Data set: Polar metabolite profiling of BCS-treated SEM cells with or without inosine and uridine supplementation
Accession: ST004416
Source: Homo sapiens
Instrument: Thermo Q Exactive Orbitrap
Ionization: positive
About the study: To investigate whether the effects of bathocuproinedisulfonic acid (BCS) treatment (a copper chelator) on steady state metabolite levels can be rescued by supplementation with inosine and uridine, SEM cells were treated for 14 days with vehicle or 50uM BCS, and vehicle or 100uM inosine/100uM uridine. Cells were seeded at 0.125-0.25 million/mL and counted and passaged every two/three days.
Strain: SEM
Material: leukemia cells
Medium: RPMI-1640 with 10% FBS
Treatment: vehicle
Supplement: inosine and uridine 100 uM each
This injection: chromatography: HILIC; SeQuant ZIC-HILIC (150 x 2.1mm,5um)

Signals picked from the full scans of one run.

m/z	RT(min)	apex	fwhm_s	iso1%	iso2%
476.306	2.23	5.0e6	15	24	-
214.180	2.23	1.1e6	22	-	-
472.275	2.25	4.4e6	18	24	-
432.280	2.25	4.4e6	11	20	-
343.295	2.25	3.5e6	11	18	-
251.185	2.25	1.4e6	21	-	-
240.162	2.25	1.3e6	18	-	-
241.170	2.27	6.7e6	21	28	-
198.149	2.27	5.0e6	7	11	-
388.253	2.29	3.1e6	17	-	-
149.060	2.29	2.8e6	25	-	-
344.227	2.29	2.7e6	17	15	-
428.248	2.29	2.2e6	11	18	-
216.159	2.29	1.6e6	7	-	-
216.196	2.29	1.2e6	16	-	-
283.175	2.33	1.4e6	21	-	-
300.201	2.35	2.2e6	20	-	-
287.232	2.39	1.2e6	20	-	-
239.066	2.41	9.6e6	15	10	-
239.149	2.42	6.8e6	21	11	-
256.175	2.44	1.6e6	21	-	-
238.082	2.44	1.4e6	18	-	-
87.399	2.44	1.0e6	7	-	-
215.978	2.48	1.9e6	10	-	-
446.992	2.52	5.0e6	21	22	8
470.068	2.54	1.9e7	6	21	8
195.123	2.54	5.9e6	21	8	-
462.966	2.54	1.5e6	20	-	-
114.091	2.60	2.1e6	16	-	-
121.076	2.62	1.3e6	15	-	-
142.123	2.62	9.8e5	23	-	-
167.081	2.64	9.5e6	15	8	-
170.117	2.64	3.2e6	21	-	-
149.071	2.64	1.5e6	14	-	-
188.128	2.67	1.0e6	21	-	-
151.096	2.69	3.4e6	13	-	-
170.045	2.75	5.1e6	13	8	-
188.055	2.77	2.8e6	15	8	-
246.170	2.79	1.1e6	18	-	-
256.092	2.83	9.9e5	14	-	-
477.950	2.85	4.0e6	32	-	-
155.081	2.85	1.2e6	10	-	-
878.876	2.90	1.2e6	10	39	39
466.907	2.92	2.4e6	14	17	19
123.055	2.94	2.3e6	9	-	-
873.920	2.94	1.4e6	15	40	29
450.933	2.96	9.3e6	15	16	13
763.490	2.98	1.4e6	20	-	-
353.116	3.00	1.7e6	49	-	-
102.055	3.00	1.5e6	11	-	-
239.066	3.02	1.0e7	18	11	-
232.154	3.04	8.4e6	15	11	-
410.940	3.04	2.1e6	45	-	-
407.000	3.04	1.0e6	22	-	-
289.091	3.06	8.7e6	15	13	-
165.048	3.06	1.2e6	16	-	-
127.039	3.08	7.4e6	15	8	-
445.977	3.10	1.4e8	47	18	-
442.037	3.10	2.0e7	21	18	8
442.352	3.10	2.7e6	26	33	-
258.080	3.10	2.1e6	40	-	-
448.976	3.12	3.2e6	46	-	-
736.432	3.13	1.0e6	22	-	-
257.076	3.17	1.8e7	41	-	-
185.092	3.17	1.6e7	17	8	-
648.379	3.17	1.7e6	22	-	-
692.404	3.17	1.5e6	20	-	-
447.973	3.19	1.8e7	47	-	-
604.354	3.23	1.7e6	20	32	-
516.301	3.23	1.1e6	17	31	-
560.327	3.25	1.6e6	18	28	-
170.081	3.31	2.7e6	16	10	-
430.389	3.31	1.6e6	39	-	-
343.113	3.33	2.7e6	29	-	-
647.458	3.35	6.9e6	112	-	-
113.071	3.38	1.1e6	15	-	-
220.118	3.40	1.2e7	51	10	-
402.357	3.40	6.7e6	30	24	4
648.461	3.42	3.3e6	102	25	-
374.326	3.50	1.3e6	25	20	-
180.087	3.57	6.0e6	24	7	-
129.105	3.71	9.4e6	8	-	-
143.081	3.75	2.5e6	17	-	-
136.062	3.77	6.6e6	17	6	-
117.085	3.77	2.5e6	6	-	-
166.086	3.80	1.4e7	13	-	-
124.087	3.82	3.3e6	3	-	-
120.081	3.86	7.7e6	29	8	-
117.085	3.88	3.9e6	13	4	-
114.066	3.88	3.4e6	15	5	-
172.106	3.88	1.6e6	28	-	-
176.113	3.90	2.2e7	29	1	-
166.086	3.90	1.6e7	9	10	-
129.105	3.90	1.3e7	23	-	-
289.055	3.90	6.3e6	26	12	2
128.101	3.90	1.2e6	26	-	-
126.101	3.90	1.1e6	26	-	-
89.997	3.90	1.0e6	53	-	-
175.110	3.92	2.1e6	29	-	-
124.087	4.05	1.2e6	18	7	-
130.159	4.15	3.4e6	90	-	-
204.123	4.23	3.5e6	24	10	-
137.046	4.25	2.7e6	7	-	-
130.159	4.30	4.3e6	10	-	-
173.092	4.30	2.2e6	22	-	-
89.997	4.30	1.0e6	5	-	-
137.046	4.32	3.0e6	9	5	-
120.065	4.32	1.7e6	15	-	-
118.086	4.34	1.7e6	5	-	-
148.060	4.38	3.2e6	22	6	-
148.060	4.46	2.9e6	15	-	-
129.105	4.46	2.8e6	10	-	-
222.097	4.46	2.2e6	5	-	-
89.997	4.46	1.0e6	16	-	-
202.071	4.49	1.5e6	20	11	-
130.159	4.51	5.7e6	11	-	-
192.087	4.55	3.3e6	36	-	-
133.106	4.55	1.7e6	8	-	-
187.180	4.57	3.7e6	11	9	-
132.102	4.61	2.3e7	31	-	-
139.119	4.61	1.3e7	30	-	-
811.975	4.61	5.7e6	79	31	-
378.968	4.61	3.0e6	76	19	9
414.005	4.63	2.6e8	79	18	-
417.003	4.63	3.5e6	75	-	-
92.110	4.67	3.0e6	14	-	-
130.159	4.69	7.2e6	10	-	-
413.983	4.69	2.3e6	68	9	-
416.000	4.71	2.1e7	79	-	-
413.994	4.71	4.4e6	66	-	-
414.034	4.71	1.4e6	78	-	-
809.977	4.74	2.5e7	86	36	-
86.096	4.74	8.4e6	7	-	-
130.159	4.74	7.4e6	5	-	-
150.058	4.84	3.4e6	5	-	-
245.065	4.84	1.6e6	30	12	-
415.097	4.84	1.1e6	12	17	-
132.102	4.86	2.8e7	20	7	1
139.119	4.86	1.5e7	20	-	-
86.096	4.86	9.4e6	14	-	-
92.110	4.86	3.6e6	12	-	-
118.086	4.88	3.1e7	31	5	-
263.076	4.88	3.2e6	25	12	-
127.061	4.90	1.3e6	15	-	-
156.072	4.94	2.1e7	7	-	-
138.049	4.94	7.4e6	7	-	-
133.032	4.94	5.5e6	7	-	-
133.032	5.01	6.5e6	15	5	4
188.071	5.01	4.5e6	23	13	3
205.097	5.01	3.4e6	23	13	-
158.068	5.01	1.2e6	21	-	-
155.069	5.01	1.1e6	22	-	-
156.072	5.03	2.6e7	6	-	-
150.058	5.03	1.5e7	13	-	-
138.048	5.03	9.6e6	13	-	-
109.063	5.03	1.5e6	21	-	-
104.053	5.03	1.1e6	22	-	-
216.134	5.05	1.0e6	23	-	-
199.107	5.07	1.2e6	22	-	-
129.105	5.09	1.0e6	35	-	-
203.103	5.11	3.0e6	29	10	-
130.159	5.13	7.0e6	22	-	-
102.055	5.34	2.9e7	6	-	-
185.092	5.34	1.1e7	5	8	-
130.159	5.34	9.5e6	22	-	-
516.038	5.34	1.7e6	40	-	-
221.113	5.34	1.5e6	5	-	-
201.087	5.34	1.4e6	5	-	-
120.065	5.44	2.9e7	43	4	1
143.081	5.44	1.3e6	34	7	-
102.055	5.51	3.7e7	14	4	-
84.044	5.55	1.2e6	40	-	-
160.133	5.59	3.7e6	13	9	-
102.055	5.67	3.0e7	10	-	-
192.050	5.67	5.7e6	19	7	-
139.119	5.67	1.7e6	17	-	-
160.133	5.69	4.2e6	18	-	-
419.964	5.72	1.5e6	54	-	-
222.097	5.74	1.0e7	25	8	-
72.081	5.74	1.3e6	20	5	-
118.086	5.76	1.3e7	20	6	-
124.100	5.76	7.4e6	18	-	-
178.123	5.76	2.2e6	39	12	-
77.091	5.76	2.2e6	12	-	-
122.084	5.80	1.3e7	6	-	-
102.128	5.84	1.6e6	10	8	-
122.084	5.90	1.8e7	6	-	-
102.128	5.90	1.7e6	9	8	-
116.067	5.90	1.1e6	6	-	-
75.076	5.90	1.1e6	28	-	-
70.065	5.92	3.9e6	31	6	-
116.071	5.94	1.4e8	23	6	-
418.961	5.94	9.6e6	61	-	-
814.932	5.94	5.9e6	36	-	-
171.149	5.94	1.7e6	685	-	-
434.935	5.94	1.7e6	36	19	15
816.930	5.94	1.4e6	52	30	-
158.154	5.98	2.3e6	15	9	-
815.935	5.99	2.1e6	43	-	-
230.186	5.99	1.9e6	10	13	-
116.066	5.99	9.7e5	29	-	-
836.913	6.05	1.5e6	19	35	26
117.074	6.07	5.4e6	8	-	-
165.051	6.09	1.1e6	25	12	17
178.144	6.09	9.9e5	9	-	-
88.112	6.11	1.1e6	12	-	-
461.358	6.13	1.2e6	59	-	-
130.123	6.15	3.1e6	10	7	-
116.071	6.21	8.1e7	15	-	-
122.084	6.21	1.1e7	6	-	-
378.139	6.26	1.0e7	17	16	3
146.117	6.26	2.8e6	10	-	-
74.096	6.26	1.5e6	5	-	-
384.152	6.26	1.2e6	18	-	-
282.083	6.28	1.2e6	16	11	-
139.050	6.32	1.7e6	16	-	-
206.102	6.32	1.0e6	17	-	-
319.063	6.32	1.0e6	24	-	-
120.065	6.34	1.5e7	21	-	-
117.074	6.34	3.6e6	13	-	-
275.087	6.34	3.0e6	18	-	-
128.071	6.34	1.8e6	23	-	-
170.092	6.34	1.6e6	16	-	-
442.099	6.34	1.4e6	17	-	-
322.076	6.34	1.3e6	17	13	-
321.129	6.34	1.1e6	20	-	-
263.076	6.36	1.1e8	18	11	2
245.065	6.36	3.3e7	17	11	1
285.057	6.36	5.4e6	23	-	-
115.039	6.36	5.2e6	18	6	-
382.134	6.36	5.1e6	22	16	-
444.149	6.36	3.2e6	14	21	-
146.117	6.36	3.2e6	22	9	-
261.060	6.36	1.9e6	22	12	37
227.055	6.36	1.8e6	16	11	-
197.044	6.36	1.7e6	17	7	-
279.070	6.36	1.4e6	21	11	-
173.056	6.36	1.4e6	29	-	-
192.108	6.38	2.0e7	17	-	-
182.081	6.38	1.7e7	16	10	-
122.084	6.38	7.9e6	30	-	-
208.045	6.38	4.9e6	18	7	-
136.076	6.38	4.7e6	17	9	-
165.055	6.38	4.4e6	17	10	-
145.099	6.38	4.3e6	16	-	-
454.177	6.38	3.4e6	15	13	-
327.103	6.38	1.9e6	20	-	-
123.044	6.38	1.4e6	16	9	-
191.105	6.38	1.4e6	16	-	-
188.101	6.38	1.2e6	18	-	-
221.113	6.38	1.0e6	35	-	-
225.072	6.40	6.7e6	18	-	-
190.035	6.40	6.6e6	20	7	-
174.085	6.40	4.4e6	17	-	-
130.067	6.40	1.6e6	16	-	-
162.112	6.42	1.2e7	25	8	-
144.029	6.46	1.8e6	20	-	-
102.055	6.48	6.4e6	16	-	-
230.027	6.50	6.2e6	22	7	-
189.087	6.50	1.2e6	24	-	-
307.065	6.51	3.4e6	17	11	-
289.055	6.51	1.0e6	20	-	-
247.092	6.59	2.6e6	6	-	-
249.108	6.59	2.1e6	15	10	-
185.092	6.59	1.8e6	10	-	-
445.977	6.59	1.7e6	5	-	-
418.960	6.59	1.6e6	5	-	-
442.037	6.59	1.4e6	5	-	-
814.932	6.59	1.0e6	6	-	-
175.108	6.63	2.5e6	19	8	-
166.053	6.73	2.9e6	19	7	5
172.067	6.73	1.8e6	20	-	-
269.039	6.84	1.7e6	15	8	-
252.107	6.84	1.4e6	47	10	-
247.057	6.86	6.6e6	16	7	-
185.056	6.86	1.2e6	20	-	-
203.066	6.88	2.9e6	32	8	-
174.040	6.90	2.9e6	36	-	-
323.012	6.94	4.7e6	15	7	9
104.071	6.94	1.8e6	30	6	-
319.005	6.94	1.7e6	16	12	9
122.081	6.98	1.2e7	22	5	-
789.618	6.98	1.6e6	76	-	-
236.076	6.98	1.1e6	17	10	-
192.050	7.02	6.4e7	28	7	1
192.047	7.06	1.1e6	7	-	-
354.336	7.15	2.2e6	5	-	-
663.453	7.15	1.6e6	5	50	-
354.083	7.15	1.3e6	5	-	-
721.505	7.15	1.0e6	5	46	-
680.478	7.15	1.0e6	5	-	-
214.032	7.29	1.4e6	34	-	-
144.982	7.29	1.1e6	28	-	-
132.077	7.31	1.6e6	5	-	-
116.071	7.33	2.5e7	5	5	-
104.107	7.33	1.4e7	8	5	-
118.086	7.33	1.2e7	86	-	-
354.083	7.33	8.6e6	5	-	-
265.103	7.33	7.7e6	6	-	-
185.092	7.33	7.0e6	5	-	-
148.060	7.33	6.8e6	5	-	-
257.077	7.33	6.0e6	5	9	-
247.092	7.33	5.9e6	5	-	-
222.097	7.33	4.8e6	5	-	-
203.103	7.33	4.5e6	5	-	-
165.087	7.33	4.5e6	5	4	25
326.088	7.33	4.0e6	5	-	-
294.081	7.33	3.8e6	5	11	-
293.097	7.33	3.6e6	5	9	-
250.092	7.33	3.5e6	37	11	-
231.097	7.33	3.3e6	5	-	-
249.108	7.33	3.2e6	5	-	-
122.084	7.33	2.8e6	5	-	-
162.112	7.33	2.5e6	5	-	-
219.097	7.33	2.4e6	22	7	-
266.087	7.33	2.4e6	5	-	-
164.055	7.33	2.3e6	5	-	-
191.066	7.33	2.0e6	5	-	-
232.081	7.33	1.9e6	5	-	-
204.087	7.33	1.8e6	5	-	-
201.087	7.33	1.5e6	5	-	-
130.050	7.33	1.5e6	30	-	-
166.071	7.33	1.5e6	5	-	-
321.092	7.33	1.4e6	5	-	-
319.076	7.33	1.4e6	6	-	-
359.038	7.33	1.4e6	6	-	-
276.071	7.33	1.3e6	36	-	-
274.103	7.33	1.2e6	5	-	-
171.113	7.33	1.2e6	102	-	-
248.076	7.33	1.1e6	5	-	-
202.071	7.33	1.1e6	24	-	-
296.131	7.33	1.1e6	105	-	-
278.086	7.33	1.0e6	60	-	-
125.076	7.42	1.6e6	6	-	-
122.096	7.46	1.3e6	68	-	-
104.107	7.48	6.4e6	7	-	-
441.162	7.50	1.9e7	16	21	3
130.159	7.52	3.0e6	57	-	-
280.092	7.52	1.9e6	14	-	-
132.076	7.54	3.6e7	7	-	-
412.117	7.54	4.0e6	11	16	-
258.124	7.54	3.0e6	21	-	-
125.000	7.54	2.3e6	17	-	-
258.121	7.56	1.7e6	22	-	-
258.002	7.56	1.3e6	14	-	-
411.120	7.56	1.1e6	10	-	-
258.128	7.56	1.0e6	22	-	-
104.107	7.58	6.2e6	15	-	-
132.070	7.58	1.5e6	22	-	-
258.217	7.58	1.2e6	11	-	-
125.076	7.59	7.4e6	8	-	-
666.131	7.59	1.1e6	13	30	-
258.110	7.61	4.4e8	22	9	1
132.066	7.61	2.9e8	20	6	1
132.076	7.61	4.4e7	9	5	5
86.060	7.61	8.2e6	13	5	-
114.055	7.61	2.2e6	18	-	-
362.083	7.61	2.1e6	17	13	-
184.073	7.61	2.0e6	24	-	-
501.053	7.63	1.8e6	13	-	-
122.096	7.63	1.6e6	39	14	-
259.107	7.63	1.5e6	21	-	-
179.040	7.63	1.3e6	14	-	-
285.046	7.63	1.2e6	15	-	-
393.049	7.63	1.2e6	13	-	-
170.058	7.65	1.1e7	5	-	-
713.065	7.65	7.6e6	15	9	84
233.077	7.65	5.1e6	13	7	-
338.341	7.65	4.1e6	30	-	-
446.053	7.65	3.2e6	14	-	-
129.066	7.65	2.2e6	20	-	-
132.061	7.65	1.4e6	7	-	-
391.052	7.65	1.4e6	14	-	-
177.043	7.65	1.4e6	15	-	-
190.035	7.65	1.3e6	20	-	-
132.026	7.65	1.3e6	14	-	-
132.107	7.65	1.3e6	6	-	-
133.063	7.65	1.1e6	21	-	-
225.072	7.65	1.1e6	20	-	-
711.068	7.67	6.6e6	15	9	-
338.049	7.67	4.5e6	15	-	-
215.066	7.67	1.4e6	14	-	-
432.143	7.67	1.2e6	10	18	-
120.065	7.69	2.8e7	18	5	-
125.076	7.69	1.0e7	11	-	-
102.055	7.69	7.9e6	24	5	-
210.061	7.69	3.1e6	13	-	-
74.060	7.69	2.7e6	20	-	-
444.056	7.69	2.7e6	14	-	-
499.056	7.69	2.3e6	15	-	-
355.068	7.69	1.8e6	21	12	-
448.050	7.69	1.8e6	15	-	-
497.059	7.69	1.7e6	15	-	-
208.045	7.69	1.5e6	17	-	-
212.095	7.71	2.0e7	23	7	4
174.040	7.71	1.4e7	15	8	-
717.060	7.71	3.7e6	15	-	-
340.046	7.71	3.4e6	15	-	-
709.071	7.71	3.3e6	15	12	-
334.090	7.71	2.3e6	20	-	-
